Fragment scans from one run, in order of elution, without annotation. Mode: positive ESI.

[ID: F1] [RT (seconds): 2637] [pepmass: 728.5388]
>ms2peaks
157.1223/388
159.1380/106
167.0340/365
175.1329/999
176.1364/99
227.2004/319
233.1746/505
255.2318/158
291.2163/109
299.0610/118
307.2630/245
338.1922/100
338.3414/473
339.3430/117
341.3048/553
342.3073/125
357.2084/316
375.2202/95
393.2975/144
399.2951/149
401.2857/115
413.2679/214

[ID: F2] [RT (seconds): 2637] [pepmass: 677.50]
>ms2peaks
149.0234/460
157.1224/399
159.1382/89
173.1327/63
175.1330/999
176.1363/101
227.2005/153
233.1748/421
254.8876/70
288.2896/148
291.2171/95
296.9337/62
307.2629/166
341.3049/235
342.3082/75
393.2994/69
447.1498/61
475.1447/202
483.1511/75
501.1603/181
563.3788/67
621.4189/63

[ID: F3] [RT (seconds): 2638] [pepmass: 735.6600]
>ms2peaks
157.1222/12
165.1639/11
175.1330/27
227.2005/37
233.1741/10
245.1591/14
249.2572/32
267.2680/227
268.2713/52
285.2784/84
286.2816/18
341.3047/999
342.3080/285
343.3109/37
378.2899/16

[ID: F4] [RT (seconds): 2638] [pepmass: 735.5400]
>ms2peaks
174.9923/11
175.1330/20
227.2001/21
249.2574/34
267.2680/234
268.2713/57
285.2784/78
286.2819/19
341.3047/999
342.3080/278
343.3110/37

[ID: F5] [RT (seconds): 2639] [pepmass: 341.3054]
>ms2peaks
55.0550/54
57.0344/288
57.0707/999
67.0550/145
69.0707/220
71.0863/885
72.0898/34
81.0705/299
83.0861/270
85.1018/536
89.0600/56
95.0860/469
97.1016/156
103.0755/45
109.1016/200
111.1176/38
123.1167/44
137.1328/35
166.9637/29
311.2582/31
341.3044/132

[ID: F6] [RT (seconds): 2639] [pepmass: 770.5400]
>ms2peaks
167.0338/50
171.0054/28
175.1330/34
189.0161/40
226.0645/30
233.1743/26
240.0804/47
254.0959/42
268.1118/40
301.1407/247
302.1444/30
336.1727/38
337.1771/24
338.1902/128
339.1956/85
341.3046/208
342.3077/48
357.2084/196
358.2115/48
375.2187/66
413.2662/999
414.2699/197

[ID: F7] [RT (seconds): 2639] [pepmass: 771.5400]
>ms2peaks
171.0051/34
175.1328/48
189.0158/38
226.0649/17
233.1742/20
240.0803/29
254.0953/25
268.1118/26
301.1407/241
302.1441/37
336.1734/32
338.1900/86
339.1956/57
341.3048/109
342.3074/36
357.2084/140
358.2121/36
375.2189/53
381.2989/18
413.2661/999
414.2693/276
415.2734/30

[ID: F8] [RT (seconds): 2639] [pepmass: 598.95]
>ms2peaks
167.0341/81
175.1330/689
177.0548/93
227.2004/343
228.2040/75
233.1745/289
255.2318/265
299.0615/294
300.0620/148
301.0588/125
319.0105/111
339.1974/110
341.3047/107
341.9929/80
342.9908/79
344.9888/111
357.2084/420
358.2115/109
375.2188/156
413.2675/107
505.2238/135
597.4332/999

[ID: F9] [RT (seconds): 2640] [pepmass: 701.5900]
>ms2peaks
149.0234/999
150.0266/99
167.0339/94
167.0549/19
175.1331/37
223.0635/51
225.0429/40
227.2004/64
233.1748/22
268.9778/14
285.0094/123
286.0094/25
299.0614/110
300.0619/26
312.3257/228
313.3288/38
341.3048/31
355.0697/154
356.0702/43
359.0280/138
360.0287/45
393.2971/42

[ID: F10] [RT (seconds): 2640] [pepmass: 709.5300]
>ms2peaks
149.0234/401
157.1224/376
159.1381/87
171.1379/122
175.1329/999
176.1365/87
199.1693/138
227.2004/290
233.1745/465
234.1779/72
251.1849/63
255.2319/126
283.2629/69
291.2163/103
299.0615/86
307.2626/174
338.3412/68
341.3046/235
342.3083/100
381.2971/129
393.2972/76
413.2671/163

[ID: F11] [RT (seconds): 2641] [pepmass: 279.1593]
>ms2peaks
57.0707/141
69.0706/21
71.0863/39
72.9378/22
81.0705/24
83.0861/18
90.9483/43
95.0860/28
109.1016/16
113.0600/16
118.9429/313
136.9532/220
149.0233/999
150.0266/95
158.9941/17
160.9895/278
161.9920/17
177.0049/26
179.0001/568
180.0026/37
197.0107/21
219.0475/18

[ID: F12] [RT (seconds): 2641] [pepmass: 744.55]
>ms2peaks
227.2004/416
233.1746/437
238.0246/98
267.2675/111
285.0093/166
299.0612/196
307.2632/172
338.1908/218
339.1957/108
341.3046/999
342.3078/247
355.0697/292
356.2119/194
357.2088/281
359.0277/329
360.0286/103
413.2716/227
430.2477/332
431.2472/195
433.2462/224
441.3374/134
489.2709/101

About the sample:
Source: Theonella swinhoei
Mass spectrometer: Q Exactive
Study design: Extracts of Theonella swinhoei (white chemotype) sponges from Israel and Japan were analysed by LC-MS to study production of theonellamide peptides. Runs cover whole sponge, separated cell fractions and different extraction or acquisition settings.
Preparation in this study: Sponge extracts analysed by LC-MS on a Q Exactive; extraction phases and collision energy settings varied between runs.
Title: Theonella swinhoei (white chemotype)
